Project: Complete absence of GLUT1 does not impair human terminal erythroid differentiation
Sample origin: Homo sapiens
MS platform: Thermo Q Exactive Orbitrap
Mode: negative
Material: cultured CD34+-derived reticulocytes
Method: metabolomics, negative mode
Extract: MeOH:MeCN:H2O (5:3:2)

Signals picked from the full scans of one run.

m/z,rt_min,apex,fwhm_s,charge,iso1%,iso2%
140.984,0.36,1.8e3,7,-,-,-
177.859,0.36,1.7e3,20,-,-,-
141.054,0.36,1.5e3,8,-,-,-
199.097,0.36,1.4e3,5,-,-,-
178.978,0.36,1.4e3,3,-,-,-
156.996,0.36,1.4e3,10,-,-,-
196.989,0.36,1.4e3,6,-,-,-
211.133,0.36,1.3e3,5,-,-,-
88.002,0.37,1.6e3,7,-,-,-
298.047,0.37,1.3e3,10,-,-,-
122.031,0.38,3.5e3,14,-,-,-
99.007,0.38,2.0e3,5,-,-,-
167.019,0.38,2.0e3,4,-,-,-
730.179,0.38,1.8e3,26,1,68,-
377.004,0.38,1.8e3,12,-,-,-
261.025,0.38,1.5e3,22,-,-,-
172.141,0.38,1.3e3,4,-,-,-
178.858,0.38,1.3e3,5,-,-,-
208.097,0.38,1.2e3,5,-,-,-
114.933,0.39,1.8e4,9,-,-,-
238.884,0.39,2.3e3,21,-,-,-
115.050,0.39,2.2e3,12,-,-,-
220.936,0.39,1.4e3,6,-,-,-
304.964,0.40,1.9e3,13,-,-,-
110.035,0.40,1.4e3,9,-,-,-
201.112,0.40,1.3e3,8,-,-,-
258.942,0.40,1.3e3,14,-,-,-
114.055,0.41,1.5e3,12,-,-,-
198.896,0.41,1.2e3,5,-,-,-
671.100,0.42,2.5e3,13,-,-,-
250.145,0.42,1.7e3,8,-,-,-
338.930,0.42,1.5e3,22,-,-,-
230.045,0.42,1.5e3,5,-,-,-
159.938,0.42,1.4e3,7,-,-,-
241.062,0.42,1.3e3,9,-,-,-
299.044,0.42,1.1e3,11,-,-,-
655.159,0.42,2.3e3,29,-,-,-
173.956,0.42,1.9e3,12,-,-,-
581.140,0.42,1.9e3,15,-,-,-
83.049,0.42,1.7e3,18,-,-,-
151.889,0.42,1.5e3,6,-,-,-
189.030,0.42,1.3e3,4,-,-,-
157.086,0.43,2.1e4,16,-,-,-
114.933,0.43,1.6e4,6,-,-,-
129.054,0.43,1.4e4,10,-,-,-
150.888,0.43,1.4e4,7,-,-,-
134.972,0.43,9.6e3,9,-,-,-
174.955,0.43,9.0e3,20,-,-,-
167.037,0.43,5.5e3,21,-,-,-
132.922,0.43,4.0e3,10,-,-,-
87.018,0.43,3.6e3,9,-,-,-
68.994,0.43,3.4e3,19,-,-,-
234.975,0.43,2.1e3,12,-,-,-
125.059,0.43,2.0e3,10,-,-,-
130.050,0.43,1.9e3,27,-,-,-
194.988,0.43,1.8e3,8,-,-,-
123.055,0.43,1.8e3,21,-,-,-
91.029,0.43,1.7e3,2,-,-,-
224.933,0.43,1.7e3,4,-,-,-
126.904,0.43,1.7e3,12,-,-,-
445.085,0.43,1.6e3,15,-,-,-
109.028,0.43,1.5e3,5,-,-,-
136.050,0.43,1.5e3,4,-,-,-
116.078,0.43,1.4e3,8,-,-,-
168.972,0.43,1.3e3,6,-,-,-
96.921,0.43,1.2e3,6,-,-,-
162.967,0.44,1.0e4,9,-,-,-
146.960,0.44,6.1e3,21,-,-,-
683.172,0.44,2.6e3,20,-,-,-
99.007,0.44,2.3e3,4,-,-,-
227.165,0.44,2.1e3,9,-,-,-
163.039,0.44,1.8e3,20,-,-,-
136.898,0.44,1.8e3,11,-,-,-
216.054,0.44,1.8e3,11,-,-,-
138.055,0.44,1.6e3,9,-,-,-
107.024,0.44,1.5e3,7,-,-,-
351.203,0.44,1.5e3,25,-,-,-
116.958,0.44,1.5e3,5,-,-,-
212.849,0.44,1.4e3,11,-,-,-
157.920,0.44,1.4e3,6,-,-,-
221.121,0.44,1.4e3,14,-,-,-
172.141,0.44,1.4e3,3,-,-,-
95.012,0.44,1.3e3,5,-,-,-
387.097,0.44,1.2e3,5,-,-,-
152.970,0.44,1.2e3,5,-,-,-
179.902,0.44,1.2e3,7,-,-,-
149.023,0.45,1.3e3,7,-,-,-
158.977,0.46,1.1e4,11,-,-,-
270.860,0.46,1.6e3,5,-,-,-
206.949,0.46,1.4e3,11,-,-,-
122.035,0.46,1.1e3,10,-,-,-
129.003,0.47,1.7e3,8,-,-,-
197.957,0.47,1.1e3,3,-,-,-
118.925,0.48,6.1e3,11,-,-,-
159.014,0.48,5.3e3,7,-,-,-
131.016,0.48,1.4e3,6,-,-,-
158.892,0.48,6.0e3,5,-,-,-
231.022,0.48,1.4e3,4,-,-,-
204.903,0.48,1.2e3,6,-,-,-
130.982,0.49,6.1e3,18,-,-,-
74.992,0.49,3.5e3,9,-,-,-
150.947,0.49,1.3e3,10,-,-,-
197.004,0.49,1.2e3,6,-,-,-
527.970,0.51,5.2e4,2,1,11,-
360.971,0.51,1.8e4,2,-,-,-
549.953,0.51,1.2e4,2,-,-,-
655.109,0.52,2.4e4,2,-,-,-
422.087,0.52,1.9e4,3,-,-,-
753.076,0.52,1.6e4,2,-,-,-
649.098,0.52,8.3e3,2,-,-,-
200.945,0.52,7.1e3,2,-,-,-
561.908,0.52,6.0e3,2,-,-,-
296.999,0.52,4.7e3,2,-,-,-
573.963,0.52,4.0e3,2,-,-,-
731.095,0.53,6.5e4,2,1,26,15
118.941,0.53,4.4e4,2,-,-,-
742.068,0.53,2.6e4,5,-,-,-
514.038,0.53,2.0e4,5,-,-,-
436.955,0.53,1.9e4,3,-,-,-
284.911,0.53,1.8e4,2,-,-,-
238.891,0.53,1.3e4,2,-,-,-
402.046,0.53,1.2e4,2,-,-,-
579.026,0.53,1.2e4,3,-,-,-
91.020,0.53,1.0e4,5,-,-,-
448.004,0.53,9.9e3,2,-,-,-
667.065,0.53,9.8e3,2,-,-,-
386.095,0.53,7.0e3,2,-,-,-
458.938,0.53,7.0e3,2,-,-,-
164.946,0.53,6.6e3,2,-,-,-
628.055,0.53,6.1e3,2,-,-,-
773.198,0.53,5.6e3,2,-,-,-
851.045,0.53,5.6e3,2,-,-,-
491.011,0.53,4.5e3,2,-,-,-
380.015,0.53,4.1e3,2,-,-,-
564.081,0.53,4.1e3,2,-,-,-
672.058,0.53,4.1e3,2,-,-,-
335.011,0.53,2.7e3,2,-,-,-
196.884,0.53,6.0e4,2,-,-,-
282.953,0.53,5.8e4,3,-,-,-
306.067,0.53,5.4e4,5,2,27,-
338.066,0.53,4.7e4,5,-,-,-
523.988,0.53,2.8e4,2,-,-,-
372.984,0.53,2.7e4,3,-,-,-
302.533,0.53,2.6e4,4,2,18,-
476.064,0.53,2.3e4,3,-,-,-
829.065,0.53,2.3e4,3,1,36,-
338.049,0.53,1.8e4,4,-,-,-
603.956,0.53,1.5e4,2,-,-,-
336.859,0.53,1.4e4,2,-,-,-
79.956,0.53,1.3e4,2,-,-,-
218.905,0.53,1.3e4,2,-,-,-
871.173,0.53,1.2e4,2,-,-,-
358.948,0.53,1.2e4,2,-,-,-
378.971,0.53,1.1e4,3,-,-,-
268.916,0.53,1.0e4,2,-,-,-
436.033,0.53,8.9e3,2,-,-,-
197.885,0.53,7.3e3,2,-,-,-
264.942,0.53,6.5e3,3,-,-,-
246.941,0.53,5.6e3,3,-,-,-
165.018,0.53,4.9e3,3,-,-,-
210.991,0.53,4.7e3,2,-,-,-
229.046,0.53,4.3e3,2,-,-,-
333.028,0.53,4.0e3,2,-,-,-
747.065,0.53,3.8e3,2,-,-,-
213.149,0.53,3.3e3,2,-,-,-
100.932,0.53,3.3e3,4,-,-,-
482.961,0.53,2.7e3,3,-,-,-
509.980,0.53,2.6e3,2,-,-,-
359.005,0.54,3.5e4,3,-,-,-
302.010,0.54,5.6e3,3,-,-,-
684.999,0.54,4.7e3,2,-,-,-
137.023,0.54,4.6e3,11,-,-,-
346.056,0.54,3.5e3,4,-,-,-
141.018,0.54,2.4e3,14,-,-,-
196.922,0.55,7.2e4,2,-,-,-
176.916,0.55,1.3e4,2,-,-,-
336.868,0.55,7.7e3,2,-,-,-
559.067,0.55,5.6e3,2,-,-,-
167.001,0.55,5.0e3,2,-,-,-
266.958,0.56,4.0e4,4,-,-,-
97.958,0.56,4.0e4,4,-,-,-
200.952,0.56,3.7e4,4,-,-,-
326.979,0.56,3.6e4,3,-,-,-
387.000,0.56,2.8e4,3,-,-,-
149.008,0.56,2.3e4,5,-,-,-
138.969,0.56,2.2e4,2,-,-,-
79.956,0.56,2.0e4,2,-,-,-
304.078,0.56,1.9e4,5,-,-,-
168.980,0.56,1.7e4,3,-,-,-
182.996,0.56,1.6e4,3,-,-,-
317.028,0.56,1.2e4,3,-,-,-
195.926,0.56,1.1e4,2,-,-,-
213.007,0.56,7.7e3,3,-,-,-
186.953,0.56,6.5e3,2,-,-,-
196.932,0.56,2.8e4,3,-,-,-
523.047,0.56,1.9e4,2,-,-,-
214.996,0.56,1.1e4,3,-,-,-
386.033,0.56,9.3e3,1,-,-,-
339.992,0.56,7.8e3,4,-,-,-
209.030,0.57,5.1e4,3,-,-,-
